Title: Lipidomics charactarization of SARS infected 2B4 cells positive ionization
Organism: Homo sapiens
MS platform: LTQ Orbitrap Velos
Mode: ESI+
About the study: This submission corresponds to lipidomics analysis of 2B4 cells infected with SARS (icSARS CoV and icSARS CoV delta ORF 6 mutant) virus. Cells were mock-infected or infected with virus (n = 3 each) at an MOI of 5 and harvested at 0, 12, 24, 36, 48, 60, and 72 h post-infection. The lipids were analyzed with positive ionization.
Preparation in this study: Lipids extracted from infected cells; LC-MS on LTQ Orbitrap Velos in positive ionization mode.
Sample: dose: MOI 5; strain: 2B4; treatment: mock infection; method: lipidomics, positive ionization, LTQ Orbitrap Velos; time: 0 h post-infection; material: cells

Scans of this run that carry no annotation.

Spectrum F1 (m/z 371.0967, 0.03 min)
| m/z | rel. int. |
|---|---|
| 91.0567 | 15 |
| 266.9973 | 5 |
| 268.9765 | 7 |
| 281.0480 | 5 |
| 285.0071 | 100 |
| 299.0578 | 5 |
| 355.0663 | 38 |

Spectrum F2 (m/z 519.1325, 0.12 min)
| m/z | rel. int. |
|---|---|
| 107.9658 | 100 |
| 133.9824 | 11 |
| 146.9814 | 18 |
| 150.9317 | 11 |
| 158.9629 | 42 |
| 164.9184 | 27 |
| 180.8928 | 13 |
| 187.8282 | 12 |
| 248.7320 | 11 |
| 267.0624 | 11 |
| 301.8365 | 13 |
| 303.9030 | 12 |
| 327.9734 | 13 |
| 348.9953 | 12 |
| 385.2338 | 10 |
| 387.8297 | 13 |
| 422.9227 | 12 |
| 450.1266 | 13 |
| 456.1613 | 15 |
| 490.1017 | 14 |
| 491.0774 | 18 |

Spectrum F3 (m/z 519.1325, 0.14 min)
| m/z | rel. int. |
|---|---|
| 246.8694 | 10 |
| 281.0588 | 18 |
| 382.9237 | 35 |
| 383.8576 | 9 |
| 404.9064 | 24 |
| 405.8901 | 7 |
| 422.9261 | 22 |
| 433.8204 | 45 |
| 434.8718 | 15 |
| 442.5257 | 7 |
| 445.4984 | 8 |
| 447.4732 | 7 |
| 455.7916 | 18 |
| 456.8309 | 15 |
| 459.2187 | 25 |
| 475.0963 | 22 |
| 476.8651 | 8 |
| 477.8922 | 11 |
| 482.7618 | 12 |
| 484.3052 | 6 |
| 491.0744 | 12 |
| 500.9070 | 100 |
| 501.9710 | 46 |
| 503.1121 | 38 |
| 507.4933 | 26 |
| 510.2043 | 10 |
| 513.3970 | 6 |
| 519.1368 | 53 |

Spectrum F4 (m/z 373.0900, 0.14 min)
| m/z | rel. int. |
|---|---|
| 91.0566 | 20 |
| 96.9149 | 5 |
| 101.0593 | 9 |
| 111.0429 | 30 |
| 135.9925 | 4 |
| 141.9763 | 5 |
| 168.9469 | 4 |
| 169.0842 | 11 |
| 187.0949 | 94 |
| 192.7962 | 5 |
| 201.8311 | 4 |
| 227.1253 | 7 |
| 255.2290 | 8 |
| 268.9919 | 6 |
| 270.9739 | 6 |
| 279.0598 | 4 |
| 283.2612 | 54 |
| 284.2638 | 12 |
| 285.0079 | 19 |
| 286.0073 | 20 |
| 287.0042 | 100 |
| 320.0728 | 4 |
| 331.1111 | 4 |
| 335.7665 | 5 |
| 357.0649 | 47 |
| 365.4046 | 5 |

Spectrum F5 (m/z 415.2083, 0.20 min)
| m/z | rel. int. |
|---|---|
| 119.0161 | 100 |
| 126.9727 | 9 |
| 132.9762 | 6 |
| 246.9779 | 5 |
| 277.0529 | 7 |
| 279.0674 | 5 |
| 295.0757 | 32 |
| 397.1532 | 11 |

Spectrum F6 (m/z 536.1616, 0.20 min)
| m/z | rel. int. |
|---|---|
| 149.0435 | 42 |
| 167.0540 | 14 |
| 221.0824 | 10 |
| 223.0617 | 8 |
| 239.0927 | 6 |
| 281.0487 | 63 |
| 299.0592 | 100 |
| 341.0150 | 8 |
| 344.9731 | 26 |
| 359.0252 | 15 |
| 415.0328 | 34 |

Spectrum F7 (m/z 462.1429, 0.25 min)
| m/z | rel. int. |
|---|---|
| 267.2533 | 4 |
| 444.1369 | 16 |
| 445.0914 | 100 |

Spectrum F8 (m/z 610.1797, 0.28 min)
| m/z | rel. int. |
|---|---|
| 91.0568 | 4 |
| 149.0436 | 16 |
| 221.0823 | 27 |
| 239.0928 | 14 |
| 281.0485 | 14 |
| 285.0071 | 37 |
| 299.0591 | 20 |
| 344.9734 | 6 |
| 355.0665 | 100 |
| 400.9808 | 10 |
| 415.0317 | 8 |
| 418.9910 | 8 |

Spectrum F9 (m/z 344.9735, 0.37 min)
| m/z | rel. int. |
|---|---|
| 213.1145 | 5 |
| 226.1950 | 5 |
| 285.1540 | 5 |
| 301.2761 | 4 |
| 309.2213 | 4 |
| 326.1833 | 17 |
| 327.1392 | 100 |
| 328.1105 | 12 |
| 328.9730 | 12 |

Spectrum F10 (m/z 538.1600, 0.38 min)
| m/z | rel. int. |
|---|---|
| 149.0437 | 79 |
| 150.0426 | 9 |
| 151.0407 | 20 |
| 167.0545 | 18 |
| 221.0827 | 15 |
| 223.0637 | 11 |
| 281.0490 | 56 |
| 282.0507 | 24 |
| 283.0462 | 68 |
| 299.0593 | 92 |
| 300.0595 | 40 |
| 301.0565 | 100 |
| 343.0132 | 12 |
| 344.9727 | 13 |
| 345.9720 | 9 |
| 346.9715 | 36 |
| 353.2632 | 11 |
| 359.0284 | 10 |
| 360.0295 | 9 |
| 361.0233 | 21 |
| 415.0302 | 11 |
| 416.0310 | 10 |
| 417.0312 | 67 |
| 460.9456 | 16 |
| 502.0567 | 6 |
| 520.0188 | 6 |
| 521.9157 | 28 |
| 522.9121 | 23 |

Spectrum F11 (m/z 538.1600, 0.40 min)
| m/z | rel. int. |
|---|---|
| 281.0107 | 6 |
| 283.0055 | 9 |
| 494.2521 | 6 |
| 503.1613 | 4 |
| 505.0860 | 27 |
| 519.2606 | 11 |
| 520.2957 | 41 |
| 521.1575 | 100 |
| 529.0295 | 8 |
| 529.9217 | 6 |

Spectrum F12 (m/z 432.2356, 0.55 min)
| m/z | rel. int. |
|---|---|
| 98.9835 | 29 |
| 120.0795 | 4 |
| 125.0591 | 4 |
| 133.0848 | 91 |
| 135.0775 | 6 |
| 145.8468 | 5 |
| 177.1104 | 22 |
| 184.0316 | 5 |
| 197.0518 | 6 |
| 228.1778 | 4 |
| 298.2343 | 8 |
| 326.9624 | 4 |
| 361.0162 | 5 |
| 362.0229 | 16 |
| 396.2155 | 7 |
| 414.0771 | 100 |
| 414.2596 | 21 |
| 415.2469 | 5 |
| 432.2404 | 64 |

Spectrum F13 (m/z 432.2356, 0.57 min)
| m/z | rel. int. |
|---|---|
| 320.8115 | 11 |
| 322.8684 | 7 |
| 388.1718 | 6 |
| 396.1574 | 5 |
| 397.1459 | 7 |
| 413.4334 | 5 |
| 414.1810 | 53 |
| 415.2197 | 100 |
| 422.9370 | 8 |
| 423.6652 | 5 |

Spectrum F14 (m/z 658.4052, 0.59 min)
| m/z | rel. int. |
|---|---|
| 543.3126 | 5 |
| 553.3201 | 5 |
| 571.4167 | 6 |
| 596.4501 | 6 |
| 597.5967 | 7 |
| 598.4660 | 7 |
| 599.5078 | 8 |
| 605.2316 | 11 |
| 613.2975 | 5 |
| 614.2710 | 15 |
| 615.3043 | 13 |
| 622.4254 | 10 |
| 623.3897 | 28 |
| 628.4413 | 9 |
| 630.4340 | 6 |
| 631.4193 | 5 |
| 636.2665 | 7 |
| 637.1625 | 5 |
| 639.3066 | 14 |
| 640.4048 | 86 |
| 641.4272 | 97 |
| 642.3767 | 5 |
| 645.3470 | 8 |
| 645.9531 | 17 |
| 646.6047 | 14 |
| 649.2932 | 32 |
| 650.0706 | 100 |
| 658.4097 | 27 |

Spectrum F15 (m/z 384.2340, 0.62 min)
| m/z | rel. int. |
|---|---|
| 227.1177 | 4 |
| 262.9555 | 6 |
| 285.1257 | 5 |
| 289.1779 | 5 |
| 313.1304 | 4 |
| 322.1672 | 4 |
| 323.1496 | 5 |
| 324.1487 | 8 |
| 325.2824 | 6 |
| 338.2296 | 7 |
| 339.2418 | 5 |
| 340.1696 | 12 |
| 341.2723 | 5 |
| 348.1810 | 10 |
| 349.1638 | 11 |
| 356.2288 | 10 |
| 365.2755 | 11 |
| 366.1684 | 100 |
| 367.1639 | 60 |
| 368.1948 | 5 |
| 374.9005 | 12 |
| 375.7571 | 8 |

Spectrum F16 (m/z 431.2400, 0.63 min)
| m/z | rel. int. |
|---|---|
| 98.9835 | 100 |
| 208.9515 | 25 |
| 210.9483 | 11 |
| 311.2925 | 4 |
| 343.0128 | 5 |
| 361.0228 | 13 |
| 413.0734 | 52 |
| 431.2363 | 8 |

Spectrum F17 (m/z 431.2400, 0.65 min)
| m/z | rel. int. |
|---|---|
| 208.8822 | 9 |
| 210.8853 | 5 |
| 311.2821 | 6 |
| 318.8628 | 51 |
| 320.8808 | 91 |
| 321.8702 | 4 |
| 340.9702 | 5 |
| 342.0120 | 5 |
| 343.0022 | 26 |
| 385.2863 | 7 |
| 387.2111 | 5 |
| 395.2179 | 7 |
| 413.1215 | 100 |
| 414.0957 | 29 |
| 422.0178 | 4 |
| 422.7554 | 5 |

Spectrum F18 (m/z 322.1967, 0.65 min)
| m/z | rel. int. |
|---|---|
| 175.0010 | 6 |
| 251.0317 | 13 |
| 268.9756 | 6 |
| 295.0215 | 16 |
| 304.0214 | 100 |
| 304.1895 | 4 |
| 305.0242 | 12 |

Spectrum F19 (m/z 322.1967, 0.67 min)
| m/z | rel. int. |
|---|---|
| 210.2392 | 4 |
| 210.9038 | 13 |
| 220.1115 | 5 |
| 260.0327 | 9 |
| 265.1603 | 5 |
| 275.3389 | 5 |
| 276.2479 | 11 |
| 277.9186 | 18 |
| 278.9297 | 9 |
| 280.2788 | 12 |
| 286.3265 | 8 |
| 287.0360 | 29 |
| 291.2276 | 5 |
| 294.1734 | 9 |
| 300.3521 | 8 |
| 303.3606 | 5 |
| 304.1434 | 100 |
| 305.0280 | 72 |
| 306.2420 | 4 |
| 312.9823 | 14 |
| 322.1971 | 15 |

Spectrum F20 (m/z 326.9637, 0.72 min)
| m/z | rel. int. |
|---|---|
| 132.9833 | 9 |
| 175.0108 | 12 |
| 177.0573 | 7 |
| 213.0860 | 5 |
| 227.1772 | 4 |
| 235.0592 | 6 |
| 250.9511 | 100 |
| 252.0353 | 4 |
| 253.1275 | 14 |
| 267.1833 | 6 |
| 281.1994 | 5 |
| 283.2230 | 5 |
| 291.1956 | 5 |
| 308.1877 | 19 |
| 309.1432 | 59 |
| 310.0969 | 6 |
| 326.9677 | 9 |

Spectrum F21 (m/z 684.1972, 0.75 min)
| m/z | rel. int. |
|---|---|
| 91.0566 | 10 |
| 149.0435 | 45 |
| 152.0825 | 5 |
| 162.8543 | 5 |
| 167.0541 | 9 |
| 221.0827 | 33 |
| 225.0412 | 40 |
| 239.0925 | 15 |
| 281.0482 | 14 |
| 285.0065 | 38 |
| 299.0590 | 20 |
| 309.7714 | 5 |
| 324.9830 | 8 |
| 341.0155 | 46 |
| 341.2817 | 6 |
| 355.0661 | 21 |
| 359.0251 | 100 |
| 400.9836 | 7 |
| 404.2957 | 5 |
| 418.9976 | 7 |
| 448.2149 | 6 |
| 616.8616 | 6 |
| 637.5807 | 5 |

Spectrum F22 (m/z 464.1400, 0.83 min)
| m/z | rel. int. |
|---|---|
| 98.1348 | 18 |
| 123.0546 | 22 |
| 134.9757 | 20 |
| 154.1212 | 27 |
| 157.0514 | 19 |
| 213.9629 | 24 |
| 275.9877 | 24 |
| 305.0823 | 21 |
| 311.7614 | 21 |
| 385.8465 | 20 |
| 404.9388 | 100 |
| 429.8494 | 18 |

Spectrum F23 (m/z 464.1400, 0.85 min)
| m/z | rel. int. |
|---|---|
| 339.1157 | 6 |
| 403.4891 | 4 |
| 404.2622 | 8 |
| 405.0834 | 8 |
| 419.2173 | 5 |
| 420.1055 | 12 |
| 427.7372 | 4 |
| 429.3458 | 8 |
| 442.3702 | 5 |
| 445.4463 | 11 |
| 446.2021 | 100 |
| 447.1319 | 84 |
| 448.1470 | 5 |
| 455.7265 | 16 |

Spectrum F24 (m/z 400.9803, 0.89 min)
| m/z | rel. int. |
|---|---|
| 201.0704 | 34 |
| 213.0417 | 5 |
| 227.1955 | 6 |
| 255.1161 | 10 |
| 256.0587 | 5 |
| 283.1460 | 8 |
| 288.2143 | 5 |
| 299.1510 | 21 |
| 300.2389 | 24 |
| 301.1650 | 19 |
| 301.9834 | 6 |
| 311.1056 | 11 |
| 312.3011 | 5 |
| 329.1073 | 21 |
| 339.1996 | 5 |
| 341.2481 | 14 |
| 342.1919 | 4 |
| 354.2829 | 5 |
| 355.2063 | 7 |
| 357.0825 | 7 |
| 365.3315 | 15 |
| 370.4510 | 4 |
| 373.3545 | 7 |
| 382.2839 | 14 |
| 383.2030 | 100 |
| 384.1180 | 16 |
| 385.9247 | 15 |
| 391.2596 | 5 |

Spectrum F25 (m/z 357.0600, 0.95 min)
| m/z | rel. int. |
|---|---|
| 91.0566 | 16 |
| 108.0436 | 19 |
| 270.9742 | 7 |
| 285.0070 | 22 |
| 286.0075 | 17 |
| 287.0043 | 100 |
| 341.0343 | 5 |
| 357.0639 | 76 |

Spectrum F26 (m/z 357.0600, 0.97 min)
| m/z | rel. int. |
|---|---|
| 115.0598 | 7 |
| 132.9659 | 4 |
| 227.2164 | 7 |
| 245.2272 | 14 |
| 267.1190 | 29 |
| 267.9778 | 11 |
| 268.9868 | 49 |
| 281.2799 | 5 |
| 283.2693 | 9 |
| 295.1371 | 8 |
| 297.1136 | 11 |
| 301.1510 | 5 |
| 311.2555 | 9 |
| 313.0058 | 12 |
| 321.3351 | 8 |
| 327.0882 | 11 |
| 329.1352 | 7 |
| 335.1928 | 6 |
| 338.3101 | 11 |
| 339.1534 | 100 |
| 340.0541 | 29 |
| 340.9248 | 15 |
| 348.1183 | 7 |
| 348.7227 | 4 |

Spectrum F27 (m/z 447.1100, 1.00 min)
| m/z | rel. int. |
|---|---|
| 342.9855 | 5 |
| 403.1493 | 5 |
| 416.3540 | 4 |
| 428.1822 | 7 |
| 429.1785 | 33 |
| 430.1696 | 14 |
| 431.0942 | 100 |
| 438.0736 | 5 |

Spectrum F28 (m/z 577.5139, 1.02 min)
| m/z | rel. int. |
|---|---|
| 135.0614 | 13 |
| 239.2318 | 34 |
| 247.3044 | 10 |
| 251.3032 | 8 |
| 265.2621 | 29 |
| 321.2780 | 13 |
| 349.9330 | 8 |
| 472.0194 | 9 |
| 479.4274 | 20 |
| 480.2980 | 16 |
| 503.2771 | 11 |
| 504.3473 | 8 |
| 517.1711 | 19 |
| 534.2269 | 10 |
| 541.4457 | 10 |
| 542.5363 | 15 |
| 547.2999 | 13 |
| 549.3618 | 9 |
| 554.8286 | 10 |
| 556.0115 | 9 |
| 557.3572 | 10 |
| 559.2863 | 100 |
| 560.2902 | 69 |
| 561.1107 | 63 |
| 566.0481 | 39 |
| 566.9622 | 9 |
| 568.6392 | 95 |
| 569.4022 | 25 |

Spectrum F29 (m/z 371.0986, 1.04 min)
| m/z | rel. int. |
|---|---|
| 91.0568 | 11 |
| 268.2610 | 6 |
| 268.9763 | 7 |
| 285.0074 | 100 |
| 299.0599 | 7 |
| 355.0665 | 36 |

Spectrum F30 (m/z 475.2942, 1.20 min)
| m/z | rel. int. |
|---|---|
| 363.1145 | 10 |
| 416.1840 | 19 |
| 419.2024 | 100 |
| 457.3147 | 20 |
| 458.2714 | 5 |
| 466.0531 | 6 |

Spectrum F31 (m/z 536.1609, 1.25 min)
| m/z | rel. int. |
|---|---|
| 149.0436 | 42 |
| 167.0540 | 13 |
| 221.0823 | 9 |
| 223.0615 | 8 |
| 239.0929 | 6 |
| 281.0489 | 61 |
| 299.0593 | 100 |
| 341.0149 | 6 |
| 344.9732 | 23 |
| 359.0255 | 15 |
| 415.0328 | 33 |
| 520.9138 | 9 |

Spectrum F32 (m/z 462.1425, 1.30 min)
| m/z | rel. int. |
|---|---|
| 418.3164 | 5 |
| 427.1753 | 6 |
| 443.2534 | 4 |
| 444.1692 | 27 |
| 445.2135 | 100 |
| 453.2816 | 14 |

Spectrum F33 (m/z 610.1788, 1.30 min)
| m/z | rel. int. |
|---|---|
| 91.0567 | 4 |
| 149.0434 | 14 |
| 167.0540 | 5 |
| 221.0825 | 26 |
| 239.0925 | 14 |
| 281.0487 | 15 |
| 285.0072 | 36 |
| 299.0591 | 21 |
| 344.9731 | 6 |
| 355.0666 | 100 |
| 400.9811 | 9 |
| 415.0334 | 7 |
| 418.9912 | 9 |
| 425.3222 | 6 |

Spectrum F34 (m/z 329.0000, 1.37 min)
| m/z | rel. int. |
|---|---|
| 131.0839 | 6 |
| 134.9638 | 4 |
| 175.0408 | 17 |
| 177.0782 | 7 |
| 215.1079 | 8 |
| 229.1965 | 9 |
| 250.9602 | 55 |
| 252.9580 | 100 |
| 269.1507 | 5 |
| 299.0251 | 4 |
| 310.2003 | 7 |
| 311.1847 | 86 |
| 312.2982 | 6 |

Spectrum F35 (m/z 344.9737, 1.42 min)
| m/z | rel. int. |
|---|---|
| 309.3163 | 4 |
| 326.2003 | 8 |
| 327.1302 | 100 |
| 328.1376 | 12 |
| 328.9480 | 13 |

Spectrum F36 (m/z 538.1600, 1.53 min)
| m/z | rel. int. |
|---|---|
| 102.0543 | 7 |
| 149.0435 | 68 |
| 151.0402 | 19 |
| 167.0542 | 27 |
| 221.0827 | 10 |
| 223.0622 | 9 |
| 225.0565 | 9 |
| 239.0951 | 6 |
| 281.0491 | 51 |
| 282.0487 | 23 |
| 283.0459 | 65 |
| 299.0593 | 83 |
| 300.0604 | 36 |
| 301.0565 | 100 |
| 343.0121 | 7 |
| 344.9739 | 10 |
| 345.9766 | 8 |
| 346.9713 | 33 |
| 353.2670 | 12 |
| 359.0277 | 7 |
| 361.0229 | 20 |
| 415.0313 | 11 |
| 417.0307 | 62 |
| 460.9513 | 16 |
| 478.9599 | 7 |
| 502.0567 | 8 |
| 521.9133 | 33 |
| 522.9123 | 27 |

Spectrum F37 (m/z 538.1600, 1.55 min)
| m/z | rel. int. |
|---|---|
| 280.9991 | 7 |
| 281.9857 | 5 |
| 283.0677 | 8 |
| 505.1022 | 26 |
| 519.4246 | 7 |
| 520.1793 | 24 |
| 521.1232 | 100 |
| 521.9521 | 5 |
| 538.1625 | 9 |

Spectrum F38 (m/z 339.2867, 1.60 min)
| m/z | rel. int. |
|---|---|
| 81.0848 | 6 |
| 101.1326 | 4 |
| 111.1249 | 6 |
| 135.1483 | 8 |
| 139.1616 | 4 |
| 163.1098 | 6 |
| 177.1200 | 4 |
| 179.1769 | 5 |
| 197.0025 | 11 |
| 209.1382 | 5 |
| 226.2675 | 5 |
| 253.0775 | 5 |
| 254.1896 | 4 |
| 263.2094 | 4 |
| 265.2144 | 18 |
| 266.9275 | 13 |
| 269.2744 | 5 |
| 279.2315 | 21 |
| 283.2906 | 6 |
| 293.2651 | 5 |
| 295.0807 | 8 |
| 303.2965 | 29 |
| 304.3181 | 18 |
| 321.1659 | 97 |
| 322.2388 | 100 |
| 323.1865 | 6 |

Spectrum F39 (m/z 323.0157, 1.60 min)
| m/z | rel. int. |
|---|---|
| 98.9829 | 1 |
| 170.8571 | 1 |
| 223.0385 | 1 |
| 251.0314 | 3 |
| 274.2260 | 1 |
| 295.0213 | 3 |
| 304.0215 | 9 |
| 305.0250 | 5 |
| 323.0154 | 100 |

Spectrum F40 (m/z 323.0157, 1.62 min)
| m/z | rel. int. |
|---|---|
| 123.0316 | 7 |
| 155.1319 | 4 |
| 176.0923 | 4 |
| 205.1794 | 5 |
| 207.1346 | 5 |
| 209.0662 | 5 |
| 223.1694 | 5 |
| 225.0233 | 5 |
| 235.2387 | 11 |
| 246.0309 | 5 |
| 249.1163 | 4 |
| 263.1675 | 13 |
| 277.2516 | 17 |
| 278.9135 | 10 |
| 287.3156 | 12 |
| 288.0794 | 13 |
| 295.0490 | 10 |
| 299.8098 | 4 |
| 305.1736 | 100 |
| 306.0593 | 29 |
| 314.2490 | 12 |

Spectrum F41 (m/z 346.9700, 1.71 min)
| m/z | rel. int. |
|---|---|
| 108.0436 | 100 |
| 109.0477 | 4 |
| 239.0791 | 4 |
| 254.0414 | 7 |
| 269.9757 | 7 |
| 311.0382 | 6 |
| 329.0494 | 28 |

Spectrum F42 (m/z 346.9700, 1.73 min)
| m/z | rel. int. |
|---|---|
| 108.0011 | 15 |
| 311.2378 | 4 |
| 319.2636 | 5 |
| 328.3136 | 19 |
| 329.0943 | 100 |
| 330.1165 | 6 |

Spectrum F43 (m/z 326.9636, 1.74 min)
| m/z | rel. int. |
|---|---|
| 98.9835 | 54 |
| 133.0844 | 3 |
| 174.9908 | 14 |
| 233.0344 | 6 |
| 285.0071 | 3 |
| 297.0086 | 2 |
| 308.0607 | 3 |
| 326.9608 | 100 |

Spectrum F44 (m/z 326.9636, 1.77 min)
| m/z | rel. int. |
|---|---|
| 132.9682 | 5 |
| 174.9308 | 12 |
| 177.0836 | 4 |
| 250.9613 | 100 |
| 267.2902 | 5 |
| 283.1836 | 4 |
| 308.2079 | 7 |
| 309.1371 | 23 |

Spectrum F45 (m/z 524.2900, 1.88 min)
| m/z | rel. int. |
|---|---|
| 339.2672 | 62 |
| 419.3271 | 5 |
| 437.3939 | 5 |
| 481.2938 | 9 |
| 506.2274 | 100 |
| 507.1983 | 21 |
| 516.2177 | 4 |

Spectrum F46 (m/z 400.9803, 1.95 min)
| m/z | rel. int. |
|---|---|
| 171.1262 | 6 |
| 183.0894 | 8 |
| 201.1276 | 28 |
| 229.0916 | 7 |
| 255.1959 | 8 |
| 273.2031 | 4 |
| 283.2612 | 6 |
| 299.2327 | 10 |
| 300.1254 | 28 |
| 301.1779 | 8 |
| 311.1854 | 16 |
| 312.2772 | 5 |
| 313.2218 | 5 |
| 329.1553 | 44 |
| 341.0821 | 7 |
| 342.0179 | 4 |
| 357.2340 | 5 |
| 365.2986 | 15 |
| 366.1580 | 5 |
| 373.0955 | 6 |
| 383.0829 | 100 |
| 384.1550 | 26 |
| 385.9761 | 22 |
| 391.8569 | 11 |
| 392.7559 | 5 |

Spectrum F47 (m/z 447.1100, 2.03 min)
| m/z | rel. int. |
|---|---|
| 403.2880 | 5 |
| 428.2412 | 4 |
| 429.1716 | 23 |
| 430.1613 | 12 |
| 431.0730 | 100 |
| 438.4923 | 4 |

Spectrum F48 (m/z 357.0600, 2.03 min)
| m/z | rel. int. |
|---|---|
| 91.0566 | 17 |
| 108.0435 | 16 |
| 270.9743 | 8 |
| 285.0069 | 25 |
| 286.0076 | 14 |
| 287.0043 | 100 |
| 357.0643 | 94 |

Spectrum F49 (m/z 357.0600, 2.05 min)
| m/z | rel. int. |
|---|---|
| 115.0850 | 7 |
| 245.1801 | 8 |
| 247.1926 | 5 |
| 254.1552 | 5 |
| 267.1859 | 22 |
| 268.1169 | 6 |
| 268.9564 | 47 |
| 281.2852 | 5 |
| 283.1431 | 7 |
| 285.2183 | 7 |
| 287.0186 | 5 |
| 297.1728 | 12 |
| 311.2050 | 6 |
| 313.0746 | 9 |
| 314.0363 | 4 |
| 321.2958 | 13 |
| 322.2141 | 4 |
| 327.0818 | 8 |
| 339.0429 | 100 |
| 340.0223 | 35 |
| 341.0939 | 10 |
| 347.8164 | 8 |

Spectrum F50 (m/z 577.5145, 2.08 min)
| m/z | rel. int. |
|---|---|
| 135.1011 | 8 |
| 265.2245 | 44 |
| 321.2352 | 25 |
| 415.3625 | 8 |
| 445.2038 | 12 |
| 451.2747 | 6 |
| 472.5647 | 9 |
| 475.2040 | 8 |
| 479.3961 | 27 |
| 490.4214 | 6 |
| 503.5938 | 8 |
| 531.3087 | 8 |
| 533.1655 | 19 |
| 534.1258 | 7 |
| 536.1490 | 10 |
| 541.2125 | 7 |
| 543.1199 | 17 |
| 548.4628 | 7 |
| 554.0851 | 8 |
| 555.6885 | 8 |
| 559.2589 | 100 |
| 560.2694 | 96 |
| 561.1136 | 61 |
| 565.8592 | 28 |
| 566.7368 | 18 |
| 568.6427 | 69 |
| 569.5067 | 15 |
| 571.4715 | 14 |

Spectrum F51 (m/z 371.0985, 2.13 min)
| m/z | rel. int. |
|---|---|
| 91.0566 | 11 |
| 266.9970 | 5 |
| 268.9757 | 8 |
| 285.0071 | 100 |
| 299.0597 | 6 |
| 355.0664 | 33 |
